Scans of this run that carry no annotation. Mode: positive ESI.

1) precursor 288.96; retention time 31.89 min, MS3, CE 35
{89.084 (17), 126.887 (11), 144.638 (22), 223.042 (71), 253.244 (11), 270.926 (100)}

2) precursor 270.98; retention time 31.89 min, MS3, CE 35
{95.132 (53), 97.007 (36), 107.284 (49), 117.133 (20), 144.912 (47), 175.259 (100), 207.051 (14), 213.077 (14), 241.126 (36), 253.053 (79)}

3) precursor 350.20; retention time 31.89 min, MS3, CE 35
{229.236 (25), 230.076 (62), 259.172 (4), 272.224 (21), 277.040 (15), 332.130 (100), 333.122 (50)}

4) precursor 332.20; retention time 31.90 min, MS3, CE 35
{229.134 (10), 254.240 (16), 268.139 (6), 271.009 (17), 272.180 (100), 284.019 (7), 286.108 (15), 296.212 (14), 302.234 (13), 314.211 (30)}

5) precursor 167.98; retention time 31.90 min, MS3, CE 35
{93.643 (6), 97.938 (4), 109.957 (100), 125.944 (53), 127.021 (23), 137.857 (22), 149.949 (48)}

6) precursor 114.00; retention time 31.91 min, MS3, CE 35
{95.899 (100)}

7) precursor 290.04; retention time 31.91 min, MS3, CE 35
{145.019 (63), 173.372 (39), 212.105 (100), 230.118 (44), 244.018 (30), 253.937 (27)}

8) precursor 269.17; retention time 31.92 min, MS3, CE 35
{129.151 (5), 212.328 (48), 213.197 (100)}

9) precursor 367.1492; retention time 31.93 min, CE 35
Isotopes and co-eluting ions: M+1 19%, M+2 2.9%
{229.187 (10), 271.146 (4), 331.119 (11), 349.148 (100)}

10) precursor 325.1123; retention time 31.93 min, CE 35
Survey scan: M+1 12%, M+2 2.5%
{144.922 (7), 162.851 (16), 252.958 (10), 258.891 (17), 268.185 (58), 269.177 (19), 270.999 (30), 288.307 (30), 289.017 (100), 306.987 (18)}

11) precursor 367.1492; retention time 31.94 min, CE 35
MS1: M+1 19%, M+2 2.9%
{230.144 (6), 332.220 (13), 350.137 (100)}

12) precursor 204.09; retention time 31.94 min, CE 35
{95.904 (19), 113.984 (61), 125.930 (26), 137.966 (34), 143.976 (13), 149.953 (6), 156.006 (22), 167.911 (100), 186.053 (43)}

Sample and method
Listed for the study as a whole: food metagenome, blank sample
Instrument: LTQ-FT (Thermo Fisher Scientific)
Sample: food: Honey; organism: food metagenome
Title: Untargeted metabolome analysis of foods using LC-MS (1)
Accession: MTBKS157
